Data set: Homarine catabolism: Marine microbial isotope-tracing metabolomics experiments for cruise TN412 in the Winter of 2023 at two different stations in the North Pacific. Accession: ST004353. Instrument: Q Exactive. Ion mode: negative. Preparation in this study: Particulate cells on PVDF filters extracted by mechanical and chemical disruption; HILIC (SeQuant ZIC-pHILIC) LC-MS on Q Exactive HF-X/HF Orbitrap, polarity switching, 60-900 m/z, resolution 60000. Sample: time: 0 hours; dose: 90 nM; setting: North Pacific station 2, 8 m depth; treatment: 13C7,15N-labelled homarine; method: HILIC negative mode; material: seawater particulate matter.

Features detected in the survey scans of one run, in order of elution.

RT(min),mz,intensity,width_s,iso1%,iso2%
0.08,112.039,4.7e5,7,-,-
0.08,100.039,3.4e5,7,-,-
0.08,124.015,3.2e5,4,-,-
0.08,87.019,2.8e5,4,-,-
0.08,99.008,7.7e4,6,-,-
0.08,63.991,7.2e4,7,-,-
0.13,85.998,4.5e5,7,-,-
0.13,137.940,2.7e5,6,-,-
0.13,178.902,1.5e5,7,-,-
0.13,115.003,8.6e4,9,-,-
0.14,173.083,1.3e5,9,-,-
0.14,190.943,9.8e4,30,-,-
0.14,183.067,7.8e4,8,-,-
0.14,185.083,7.5e4,24,-,-
0.14,171.960,4.9e4,9,-,-
0.16,96.987,3.1e5,14,-,-
0.16,91.021,1.9e5,21,-,-
0.16,484.851,1.6e5,22,-,-
0.16,244.906,5.1e4,9,-,-
0.16,825.729,4.8e4,12,-,-
0.17,184.967,4.5e5,31,-,-
0.17,225.089,9.0e4,24,-,-
0.17,162.078,8.8e4,9,-,-
0.17,134.046,5.3e4,4,-,-
0.17,184.062,4.8e4,10,-,-
0.17,110.043,4.6e4,9,-,-
0.21,272.922,2.7e5,25,-,-
0.21,61.017,2.0e5,7,-,-
0.21,202.952,1.0e5,21,-,-
0.21,61.027,7.0e4,17,-,-
0.21,696.775,6.3e4,7,-,-
0.21,204.913,5.4e4,19,-,-
0.21,227.034,4.6e4,5,-,-
0.22,312.914,3.0e5,25,-,-
0.22,579.810,2.6e5,25,-,-
0.22,314.900,2.0e5,21,-,-
0.22,214.081,1.2e5,9,-,-
0.22,336.328,9.5e4,16,-,-
0.22,771.744,9.3e4,9,-,-
0.22,336.901,9.0e4,22,-,-
0.22,378.886,6.8e4,18,-,-
0.22,666.281,5.5e4,12,-,-
0.24,61.017,3.9e5,12,-,-
0.24,559.815,3.4e5,18,-,-
0.24,685.776,1.9e5,14,-,-
0.24,368.384,1.4e5,18,-,-
0.25,145.983,4.7e5,39,-,-
0.25,824.726,3.6e5,24,-,-
0.25,718.762,3.0e5,21,-,-
0.25,526.828,1.2e5,6,-,-
0.25,654.788,9.2e4,14,-,-
0.25,61.036,8.2e4,21,-,-
0.27,61.001,2.7e5,10,-,-
0.27,665.780,2.6e5,19,-,-
0.27,453.850,1.7e5,16,-,-
0.27,738.758,1.3e5,15,-,-
0.27,295.406,6.9e4,22,-,-
0.27,590.815,5.6e4,11,-,-
0.29,632.793,2.3e5,23,-,-
0.29,335.900,1.9e5,24,-,-
0.29,189.942,1.9e5,32,-,-
0.29,124.001,8.2e4,28,-,-
0.29,272.019,8.2e4,23,-,-
0.29,613.298,6.8e4,13,119,-
0.29,185.976,5.6e4,22,-,-
0.30,546.825,3.8e5,25,-,-
0.30,348.388,1.9e5,17,-,-
0.30,213.074,1.6e5,11,-,-
0.30,312.012,8.4e4,44,-,-
0.30,356.904,5.4e4,23,-,-
0.32,144.975,5.4e5,27,-,-
0.32,683.439,9.5e4,14,-,-
0.32,652.790,7.3e4,27,-,-
0.35,401.370,1.3e5,24,-,-
0.35,560.317,8.6e4,7,-,-
0.35,844.722,6.8e4,19,-,-
0.35,63.999,5.7e4,21,-,-
0.36,348.888,1.1e5,17,-,-
0.36,368.885,1.0e5,11,-,-
0.38,96.987,2.8e5,26,-,-
0.41,601.806,5.6e4,8,-,-
0.41,215.009,5.4e4,137,-,-
0.41,115.029,5.1e4,23,-,-
0.41,158.046,5.1e4,4,-,-
0.46,61.002,1.8e5,9,-,-
0.46,61.004,5.1e4,27,-,-
0.47,61.998,1.1e5,328,-,-
0.47,377.983,8.7e4,13,-,-
0.47,732.092,6.0e4,7,-,-
0.49,79.029,6.0e4,16,-,-
0.49,683.440,5.7e4,19,-,-
0.52,76.969,1.2e5,47,-,-
0.52,61.027,7.3e4,24,-,-
0.53,142.040,6.3e4,11,-,-
0.53,148.062,4.6e4,9,-,-
0.53,196.062,4.5e4,7,-,-
0.56,88.039,2.2e5,14,-,-
0.56,613.800,5.2e4,5,-,-
0.58,61.001,4.0e5,44,-,-
0.58,61.115,1.8e5,36,-,-
0.59,170.996,5.1e4,18,-,-
0.59,188.094,4.6e4,11,-,-
0.59,152.046,4.5e4,14,-,-
0.61,176.082,4.6e4,8,-,-
0.63,212.132,4.9e4,25,-,-
0.64,754.082,6.1e4,11,-,-
0.64,84.027,5.4e4,9,-,-
0.64,417.976,4.8e4,25,-,-
0.67,158.072,5.1e4,6,-,-
0.69,117.091,1.0e5,177,-,-
0.69,141.001,8.9e4,27,-,-
0.69,293.176,6.4e4,18,-,-
0.70,61.016,3.1e5,8,-,-
0.72,61.017,2.8e5,7,-,-
0.78,174.067,4.9e4,14,-,-
0.81,88.039,1.5e5,14,-,-
0.88,119.060,9.5e4,13,-,-
0.88,79.029,5.2e4,8,-,-
0.88,211.074,4.4e4,8,-,-
0.90,117.928,1.2e5,49,-,-
0.90,148.062,5.3e4,18,-,-
0.90,150.030,5.3e4,23,-,-
0.90,151.062,4.9e4,19,-,-
0.92,61.027,7.0e4,15,-,-
0.95,61.004,5.7e4,12,-,-
0.95,368.384,5.0e4,20,-,-
0.98,61.017,2.9e5,9,-,-
0.98,214.081,1.2e5,13,-,-
0.98,99.925,5.0e4,16,-,-
1.01,61.036,9.3e4,13,-,-
1.01,61.027,7.1e4,40,-,-
1.02,104.024,7.5e4,8,-,-
1.02,164.046,5.4e4,12,-,-
1.04,121.051,4.6e5,28,-,-
1.04,66.008,4.0e5,4,-,-
1.04,131.035,3.7e5,4,-,-
1.04,148.062,9.2e4,20,-,-
1.04,94.040,8.8e4,7,-,-
1.04,123.019,7.3e4,15,-,-
1.04,166.062,6.7e4,12,-,-
1.04,188.057,6.3e4,17,-,-
1.04,76.003,5.7e4,6,-,-
1.04,85.040,5.4e4,11,-,-
1.04,473.283,5.2e4,8,-,-
1.04,176.057,4.6e4,19,-,-
1.07,199.170,4.7e4,20,-,-
1.09,312.914,4.4e4,12,-,-
1.13,61.002,1.4e5,4,-,-
1.13,203.093,5.1e4,21,-,-
1.15,95.060,7.5e4,30,-,-
1.15,228.089,5.3e4,5,-,-
1.15,137.046,5.2e4,39,-,-
1.15,211.073,5.0e4,7,-,-
1.23,61.017,2.2e5,12,-,-
1.23,61.004,6.3e4,7,-,-
1.24,214.081,1.4e5,6,-,-
1.30,426.968,1.5e5,11,-,-
1.32,298.943,1.3e5,7,-,-
1.32,365.061,8.2e4,9,-,-
1.33,351.045,1.7e5,8,-,-
1.33,265.148,7.4e4,13,-,-
1.33,343.228,4.7e4,14,-,-
1.35,315.064,8.1e4,8,-,-
1.38,227.202,1.8e5,17,-,-
1.38,301.048,1.2e5,8,-,-
1.40,273.186,1.8e5,10,24,-
1.40,251.202,1.3e5,10,-,-
1.40,61.036,8.2e4,58,-,-
1.40,275.202,6.9e4,10,-,-
1.40,121.059,4.9e4,9,-,-
1.41,247.170,2.5e5,10,19,-
1.41,287.033,6.9e4,7,-,-
1.43,61.017,3.5e5,5,-,-
1.43,91.021,1.7e5,76,-,-
1.43,61.027,6.6e4,32,-,-
1.44,293.176,3.2e5,12,23,-
1.44,225.186,1.7e5,11,-,-
1.44,61.004,7.8e4,14,-,-
1.44,387.170,7.4e4,7,-,-
1.44,211.912,6.7e4,8,-,-
1.44,212.236,6.3e4,14,-,-
1.44,309.171,6.2e4,14,-,-
1.46,61.017,2.1e5,10,-,-
1.46,237.036,1.3e5,6,-,-
1.46,141.001,9.2e4,31,-,-
1.46,359.223,7.9e4,15,-,-
1.46,239.105,6.0e4,64,-,-
1.47,121.040,1.6e5,13,-,-
1.47,289.181,1.2e5,11,-,-
1.47,248.080,1.0e5,15,-,-
1.47,164.046,6.5e4,23,-,-
1.47,204.089,6.2e4,20,-,-
1.47,178.061,5.8e4,21,-,-
1.47,221.154,5.6e4,16,-,-
1.47,134.894,5.1e4,25,-,-
1.47,146.024,4.7e4,48,-,-
1.47,236.105,4.6e4,5,-,-
1.47,211.278,4.5e4,43,-,-
1.49,199.170,3.9e5,11,-,-
1.49,158.035,5.2e4,10,-,-
